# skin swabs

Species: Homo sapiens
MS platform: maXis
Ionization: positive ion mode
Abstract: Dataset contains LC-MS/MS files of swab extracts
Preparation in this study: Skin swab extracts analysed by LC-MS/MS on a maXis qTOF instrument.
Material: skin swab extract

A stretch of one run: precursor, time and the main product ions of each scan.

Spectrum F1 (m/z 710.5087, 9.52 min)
<peaks>
708.034=1.00
317.278=0.80
214.156=0.77
487.815=0.72
417.301=0.67
706.993=0.67
358.167=0.63
233.171=0.60
243.175=0.58
173.152=0.57
708.502=0.56
115.115=0.55
177.147=0.54
320.011=0.48
159.136=0.46
167.007=0.45
708.547=0.45
707.623=0.44
312.322=0.42
255.160=0.40
474.302=0.40
692.687=0.40
612.954=0.38
659.460=0.35
521.491=0.33
613.413=0.33
274.064=0.32
462.217=0.32
626.653=0.32
398.815=0.31
446.172=0.31
595.771=0.30
674.027=0.30
708.587=0.30
242.888=0.30
608.391=0.30
</peaks>

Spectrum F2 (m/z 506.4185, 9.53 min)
<peaks>
477.663=1.00
113.137=0.73
447.401=0.72
265.191=0.70
181.096=0.66
388.286=0.66
466.992=0.65
503.395=0.63
183.199=0.62
464.392=0.60
465.161=0.59
447.365=0.57
99.116=0.54
451.323=0.51
269.097=0.50
82.986=0.49
184.207=0.49
467.163=0.48
458.017=0.47
467.102=0.43
117.959=0.42
468.197=0.42
340.754=0.37
283.207=0.36
425.069=0.31
471.874=0.30
314.792=0.24
262.060=0.23
349.902=0.09
</peaks>

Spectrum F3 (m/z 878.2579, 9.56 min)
<peaks>
297.064=1.00
115.076=0.94
823.558=0.83
844.564=0.83
289.150=0.79
738.531=0.78
401.985=0.77
293.980=0.75
355.061=0.73
586.890=0.72
876.170=0.71
512.814=0.68
612.415=0.68
875.753=0.65
612.955=0.63
875.656=0.60
281.054=0.59
340.955=0.58
522.593=0.58
783.618=0.58
874.101=0.57
603.541=0.56
836.276=0.55
371.089=0.53
750.976=0.51
875.625=0.51
305.092=0.50
447.265=0.48
301.048=0.46
429.282=0.46
762.824=0.46
353.118=0.45
549.019=0.42
139.044=0.36
415.051=0.36
703.591=0.36
</peaks>

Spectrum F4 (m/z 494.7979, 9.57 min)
<peaks>
336.802=1.00
271.798=0.95
426.797=0.76
453.787=0.71
229.804=0.65
489.825=0.55
318.795=0.50
82.988=0.49
319.793=0.48
288.996=0.47
282.283=0.47
487.808=0.46
309.814=0.45
377.794=0.41
426.826=0.40
489.798=0.40
472.792=0.39
210.149=0.38
453.208=0.35
479.148=0.34
283.916=0.33
275.796=0.32
280.880=0.32
287.805=0.32
289.793=0.32
381.792=0.32
471.807=0.32
476.439=0.30
427.789=0.29
320.961=0.28
449.813=0.28
467.162=0.28
218.865=0.27
452.972=0.27
318.767=0.27
490.805=0.27
</peaks>

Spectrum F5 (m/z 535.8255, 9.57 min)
<peaks>
363.797=1.00
471.796=0.77
489.809=0.75
408.791=0.51
282.285=0.48
406.801=0.47
318.795=0.43
274.806=0.36
379.787=0.35
453.787=0.29
272.812=0.27
491.811=0.24
533.456=0.24
513.825=0.21
289.806=0.21
409.795=0.21
246.804=0.21
472.771=0.21
506.823=0.21
469.766=0.19
471.750=0.19
243.810=0.17
469.813=0.17
289.782=0.16
500.451=0.16
201.860=0.16
492.810=0.16
319.815=0.16
503.860=0.16
352.804=0.15
487.853=0.15
364.800=0.15
424.812=0.15
490.853=0.15
284.289=0.15
405.828=0.15
</peaks>

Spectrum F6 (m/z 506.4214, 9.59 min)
<peaks>
183.207=1.00
253.147=0.71
265.194=0.49
293.093=0.45
151.150=0.43
99.117=0.41
206.145=0.39
439.956=0.37
287.826=0.37
141.158=0.36
299.165=0.33
240.795=0.33
435.835=0.32
447.399=0.32
449.368=0.30
227.016=0.29
487.898=0.26
440.386=0.25
311.107=0.24
113.129=0.23
484.993=0.23
191.949=0.22
284.328=0.22
425.231=0.20
335.388=0.20
262.050=0.20
443.860=0.19
402.789=0.17
185.163=0.14
127.143=0.11
</peaks>

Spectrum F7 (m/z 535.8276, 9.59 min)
<peaks>
282.278=1.00
489.811=0.75
408.784=0.46
363.786=0.33
318.789=0.28
283.277=0.28
381.790=0.28
471.797=0.26
273.807=0.21
453.779=0.19
472.810=0.19
262.860=0.19
228.802=0.18
275.799=0.18
319.787=0.17
415.810=0.17
490.012=0.17
421.229=0.17
274.798=0.16
507.825=0.16
273.016=0.16
229.121=0.15
487.809=0.15
367.778=0.14
490.784=0.14
509.827=0.13
469.818=0.13
242.802=0.13
246.813=0.13
271.799=0.13
281.289=0.13
513.858=0.13
242.145=0.12
316.809=0.12
454.789=0.12
491.813=0.12
</peaks>

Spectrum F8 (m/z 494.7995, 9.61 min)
<peaks>
489.804=1.00
408.788=0.67
318.790=0.66
363.785=0.57
207.986=0.56
246.804=0.52
471.804=0.47
336.813=0.46
379.817=0.46
264.051=0.45
385.804=0.43
290.790=0.39
200.861=0.38
331.196=0.38
185.984=0.37
319.782=0.37
343.815=0.37
339.027=0.36
453.777=0.36
448.017=0.35
244.785=0.34
323.083=0.34
320.810=0.33
409.795=0.33
378.992=0.33
245.805=0.33
188.032=0.32
454.161=0.32
273.792=0.31
345.948=0.31
368.053=0.31
183.200=0.30
295.192=0.29
444.821=0.29
189.005=0.28
412.816=0.28
</peaks>

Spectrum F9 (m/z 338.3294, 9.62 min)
<peaks>
298.033=1.00
156.143=0.98
190.895=0.81
125.059=0.75
113.067=0.67
321.313=0.65
253.080=0.63
232.059=0.62
306.138=0.61
97.099=0.59
303.308=0.56
199.026=0.53
292.054=0.52
280.089=0.50
319.242=0.47
322.334=0.38
300.026=0.36
299.041=0.33
278.021=0.30
</peaks>

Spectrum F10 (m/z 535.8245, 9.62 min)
<peaks>
489.808=1.00
363.785=0.64
487.809=0.58
282.278=0.58
361.793=0.57
318.792=0.56
451.782=0.43
490.819=0.39
274.802=0.37
471.799=0.30
273.791=0.29
381.799=0.29
408.775=0.26
471.789=0.25
533.450=0.22
201.811=0.22
426.786=0.21
494.862=0.21
512.823=0.21
409.792=0.20
244.819=0.20
228.793=0.19
290.791=0.18
219.880=0.18
345.990=0.18
372.094=0.18
213.799=0.17
319.805=0.17
289.784=0.16
299.295=0.16
494.816=0.16
211.973=0.16
267.813=0.15
228.129=0.15
491.809=0.15
216.800=0.14
</peaks>

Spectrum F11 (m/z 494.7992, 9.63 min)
<peaks>
489.799=1.00
487.801=0.37
318.796=0.35
453.783=0.25
490.798=0.21
280.804=0.20
475.413=0.20
172.866=0.20
491.803=0.19
477.378=0.18
335.790=0.17
182.089=0.17
435.763=0.17
426.796=0.16
188.999=0.16
479.395=0.16
391.772=0.15
428.959=0.15
322.816=0.14
456.978=0.14
257.117=0.14
471.070=0.14
493.295=0.14
137.005=0.13
475.350=0.13
380.779=0.13
457.860=0.13
459.815=0.13
469.791=0.13
280.064=0.12
369.954=0.12
326.050=0.12
358.267=0.12
466.788=0.12
336.802=0.11
309.815=0.11
</peaks>

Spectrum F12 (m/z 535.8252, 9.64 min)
<peaks>
282.274=1.00
489.832=0.63
318.792=0.54
363.785=0.53
471.796=0.43
239.235=0.40
379.783=0.40
489.796=0.39
408.788=0.37
381.802=0.37
507.815=0.35
469.798=0.34
533.455=0.34
316.793=0.31
279.093=0.28
406.790=0.28
487.809=0.28
246.817=0.27
453.784=0.27
494.814=0.26
305.803=0.25
419.898=0.24
426.789=0.24
319.806=0.24
299.312=0.20
274.823=0.19
282.304=0.19
330.838=0.19
290.788=0.18
364.166=0.18
295.058=0.18
451.780=0.18
263.805=0.17
380.798=0.16
197.876=0.16
289.785=0.16
</peaks>

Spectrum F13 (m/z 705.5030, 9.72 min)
<peaks>
173.152=1.00
117.091=0.69
115.111=0.69
233.172=0.39
115.074=0.32
175.133=0.29
311.149=0.25
158.106=0.21
391.278=0.21
425.320=0.19
267.265=0.19
667.990=0.18
365.143=0.17
225.039=0.17
271.176=0.16
408.324=0.16
657.980=0.16
232.186=0.16
283.264=0.16
299.868=0.16
505.346=0.16
116.113=0.15
428.335=0.15
383.012=0.14
465.350=0.14
133.091=0.14
702.147=0.13
486.889=0.13
231.192=0.13
664.471=0.12
292.297=0.12
690.704=0.12
311.300=0.11
563.412=0.11
273.018=0.11
294.318=0.11
</peaks>

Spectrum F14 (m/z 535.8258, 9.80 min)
<peaks>
471.796=1.00
489.807=0.68
318.792=0.54
426.796=0.52
282.281=0.39
453.792=0.39
363.794=0.31
490.799=0.29
512.825=0.27
336.810=0.25
274.798=0.24
365.700=0.23
309.823=0.23
246.805=0.22
454.802=0.22
328.061=0.22
300.251=0.21
273.797=0.20
494.970=0.20
381.791=0.19
451.992=0.19
511.842=0.19
283.281=0.18
364.798=0.17
513.994=0.17
244.800=0.17
286.257=0.17
291.811=0.16
494.806=0.16
492.818=0.16
203.114=0.15
188.856=0.15
201.800=0.15
201.868=0.14
229.802=0.14
518.454=0.14
</peaks>

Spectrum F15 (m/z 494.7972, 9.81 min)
<peaks>
318.793=1.00
489.803=0.63
471.800=0.50
246.809=0.45
451.795=0.40
408.783=0.33
223.202=0.28
98.988=0.26
274.800=0.26
336.795=0.26
276.843=0.25
254.252=0.24
285.131=0.23
426.804=0.23
173.874=0.22
490.804=0.22
331.987=0.21
465.780=0.19
262.800=0.19
453.784=0.18
174.874=0.18
453.979=0.18
319.791=0.17
476.834=0.17
487.812=0.16
361.801=0.16
467.836=0.15
468.813=0.14
243.880=0.14
472.807=0.13
301.895=0.13
447.773=0.13
363.797=0.12
307.795=0.12
452.388=0.12
428.717=0.10
</peaks>

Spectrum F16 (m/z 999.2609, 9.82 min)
<peaks>
445.115=1.00
371.104=0.83
355.068=0.75
429.090=0.60
299.058=0.58
372.106=0.51
359.025=0.49
281.050=0.42
325.994=0.41
447.120=0.34
729.032=0.34
341.031=0.33
519.141=0.29
281.077=0.28
265.018=0.24
445.211=0.23
417.032=0.23
963.237=0.23
224.068=0.22
297.086=0.21
447.089=0.21
790.942=0.21
899.083=0.21
285.010=0.21
418.999=0.21
373.124=0.20
446.137=0.20
322.074=0.20
430.090=0.20
149.048=0.19
996.346=0.19
757.701=0.18
373.097=0.18
267.000=0.18
997.682=0.18
225.034=0.17
</peaks>

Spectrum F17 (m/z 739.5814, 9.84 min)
<peaks>
737.597=1.00
417.683=0.83
570.365=0.66
253.907=0.52
199.151=0.51
301.030=0.48
569.040=0.47
737.479=0.47
433.309=0.45
244.920=0.43
427.185=0.43
692.168=0.43
708.004=0.43
616.862=0.43
483.371=0.40
283.261=0.39
350.020=0.38
736.718=0.37
735.628=0.35
87.027=0.34
503.320=0.30
292.804=0.30
481.011=0.29
470.936=0.28
737.667=0.27
619.481=0.26
461.249=0.25
569.370=0.24
</peaks>

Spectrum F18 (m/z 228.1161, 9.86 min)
<peaks>
147.059=1.00
184.066=0.95
185.980=0.89
156.989=0.82
145.953=0.65
118.980=0.55
163.965=0.51
102.967=0.49
200.970=0.29
</peaks>

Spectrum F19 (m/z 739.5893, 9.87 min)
<peaks>
570.389=1.00
569.379=0.99
735.824=0.51
569.428=0.51
347.286=0.46
461.387=0.43
173.152=0.42
175.131=0.39
290.157=0.39
176.135=0.36
283.261=0.36
472.866=0.30
728.502=0.30
313.299=0.30
233.183=0.30
257.137=0.30
694.429=0.29
681.458=0.28
736.520=0.28
115.108=0.28
267.181=0.28
579.490=0.28
408.327=0.26
481.905=0.26
571.389=0.26
300.837=0.24
367.302=0.24
158.987=0.22
382.133=0.22
375.280=0.22
611.408=0.21
737.587=0.20
569.757=0.19
</peaks>

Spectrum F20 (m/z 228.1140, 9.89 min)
<peaks>
145.950=1.00
164.970=0.65
211.125=0.64
163.962=0.56
80.946=0.36
</peaks>

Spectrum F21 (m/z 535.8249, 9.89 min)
<peaks>
471.797=1.00
489.809=0.84
408.790=0.61
318.792=0.51
453.786=0.44
282.273=0.42
273.796=0.23
281.292=0.22
299.303=0.22
283.290=0.21
363.790=0.20
229.804=0.20
487.812=0.19
330.854=0.16
451.789=0.15
218.820=0.15
406.789=0.15
494.828=0.14
272.816=0.12
466.800=0.12
375.788=0.12
173.872=0.12
284.329=0.12
368.174=0.12
228.134=0.12
533.377=0.12
274.800=0.12
235.013=0.11
244.787=0.11
259.802=0.11
495.822=0.11
495.133=0.11
357.821=0.11
264.271=0.10
290.797=0.10
241.076=0.09
</peaks>

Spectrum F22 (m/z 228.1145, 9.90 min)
<peaks>
169.993=1.00
145.954=0.83
197.092=0.76
169.072=0.73
215.104=0.71
142.985=0.36
146.117=0.24
209.192=0.16
</peaks>

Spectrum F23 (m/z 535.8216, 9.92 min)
<peaks>
318.794=1.00
489.802=0.78
453.788=0.67
363.786=0.49
487.810=0.47
469.797=0.43
489.761=0.38
274.809=0.34
282.283=0.30
322.010=0.30
512.826=0.30
408.788=0.25
426.805=0.24
453.828=0.23
177.161=0.22
454.800=0.21
290.795=0.20
287.113=0.20
471.789=0.19
445.750=0.19
316.787=0.19
278.204=0.19
397.795=0.19
133.972=0.18
215.787=0.18
505.820=0.18
361.786=0.17
366.812=0.17
109.065=0.17
291.967=0.17
494.984=0.17
254.825=0.17
441.234=0.16
371.107=0.16
424.800=0.15
274.839=0.15
</peaks>

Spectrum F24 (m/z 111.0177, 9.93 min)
<peaks>
89.001=1.00
109.026=0.56
</peaks>

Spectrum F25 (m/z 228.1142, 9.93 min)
<peaks>
177.968=1.00
205.985=0.79
171.089=0.77
200.971=0.65
145.949=0.60
191.027=0.60
185.207=0.50
213.101=0.46
211.125=0.32
158.956=0.30
139.995=0.15
172.102=0.10
</peaks>

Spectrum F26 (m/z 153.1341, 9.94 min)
<peaks>
137.092=1.00
112.082=0.49
</peaks>

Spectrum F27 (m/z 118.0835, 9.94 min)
<peaks>
118.087=1.00
76.933=0.18
</peaks>

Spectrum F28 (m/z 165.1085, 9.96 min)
<peaks>
148.090=1.00
125.079=0.91
147.089=0.91
93.059=0.52
109.057=0.12
124.086=0.10
</peaks>

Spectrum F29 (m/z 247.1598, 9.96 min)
<peaks>
124.087=1.00
206.142=0.12
125.089=0.09
148.086=0.06
189.115=0.05
108.086=0.05
162.090=0.04
165.108=0.04
</peaks>

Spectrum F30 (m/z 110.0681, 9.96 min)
<peaks>
98.014=1.00
</peaks>

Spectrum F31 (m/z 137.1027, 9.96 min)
<peaks>
109.064=1.00
</peaks>

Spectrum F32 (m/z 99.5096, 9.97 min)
<peaks>
88.004=1.00
97.010=0.84
89.002=0.71
83.997=0.56
74.936=0.43
87.001=0.38
76.935=0.16
78.997=0.13
</peaks>

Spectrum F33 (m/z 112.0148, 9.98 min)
<peaks>
112.018=1.00
100.013=0.55
88.005=0.29
101.010=0.24
97.010=0.22
91.009=0.18
109.021=0.16
98.000=0.16
89.004=0.11
98.959=0.10
110.012=0.06
106.017=0.06
100.956=0.05
79.997=0.05
102.975=0.05
99.948=0.05
97.954=0.05
102.088=0.05
</peaks>

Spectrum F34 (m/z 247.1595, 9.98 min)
<peaks>
124.086=1.00
125.092=0.11
133.940=0.08
207.109=0.07
165.116=0.07
206.144=0.06
224.877=0.06
232.875=0.06
163.970=0.06
173.864=0.06
162.132=0.05
135.968=0.05
159.966=0.05
229.950=0.05
124.127=0.05
232.903=0.04
</peaks>

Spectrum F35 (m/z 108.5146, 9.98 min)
<peaks>
98.013=1.00
86.004=0.52
87.005=0.28
99.946=0.19
89.009=0.18
98.946=0.13
105.011=0.04
</peaks>

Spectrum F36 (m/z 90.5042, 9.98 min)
<peaks>
88.005=1.00
87.004=0.56
78.999=0.52
89.001=0.29
83.996=0.23
79.995=0.22
78.002=0.15
82.996=0.08
</peaks>

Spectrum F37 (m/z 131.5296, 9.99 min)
<peaks>
111.020=1.00
112.018=0.33
126.962=0.29
113.964=0.26
98.961=0.19
119.017=0.17
120.024=0.15
121.961=0.15
106.936=0.14
122.965=0.12
115.967=0.09
120.976=0.09
129.039=0.09
116.971=0.07
113.886=0.07
102.962=0.07
121.041=0.07
108.915=0.06
105.989=0.04
</peaks>

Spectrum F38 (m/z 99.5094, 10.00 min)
<peaks>
98.004=1.00
88.005=0.66
79.000=0.55
87.003=0.53
97.009=0.52
89.002=0.52
84.995=0.24
96.010=0.24
94.004=0.22
83.997=0.20
83.000=0.16
79.997=0.13
77.996=0.11
76.932=0.09
90.944=0.08
97.955=0.07
</peaks>

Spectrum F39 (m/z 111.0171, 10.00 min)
<peaks>
111.020=1.00
99.013=0.43
87.004=0.37
88.004=0.33
100.013=0.31
91.008=0.20
97.011=0.20
109.020=0.17
98.003=0.10
99.949=0.07
90.009=0.07
82.998=0.05
83.998=0.05
97.031=0.04
106.016=0.04
88.979=0.04
</peaks>

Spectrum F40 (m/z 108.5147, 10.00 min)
<peaks>
99.950=1.00
87.003=0.77
77.998=0.73
98.014=0.52
86.004=0.45
82.994=0.38
</peaks>

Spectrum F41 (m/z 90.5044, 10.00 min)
<peaks>
87.004=1.00
83.997=0.40
88.004=0.36
77.998=0.23
79.018=0.17
89.003=0.17
78.998=0.10
78.980=0.09
</peaks>

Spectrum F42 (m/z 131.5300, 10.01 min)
<peaks>
111.021=1.00
119.012=0.61
90.901=0.29
120.965=0.27
118.909=0.26
112.016=0.25
126.967=0.24
122.018=0.22
115.965=0.21
99.956=0.21
100.012=0.20
109.964=0.19
83.939=0.18
103.955=0.17
109.027=0.17
116.956=0.17
90.886=0.13
</peaks>

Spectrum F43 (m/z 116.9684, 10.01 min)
<peaks>
116.972=1.00
113.971=0.71
76.938=0.67
114.957=0.57
97.967=0.56
88.933=0.56
114.021=0.52
</peaks>
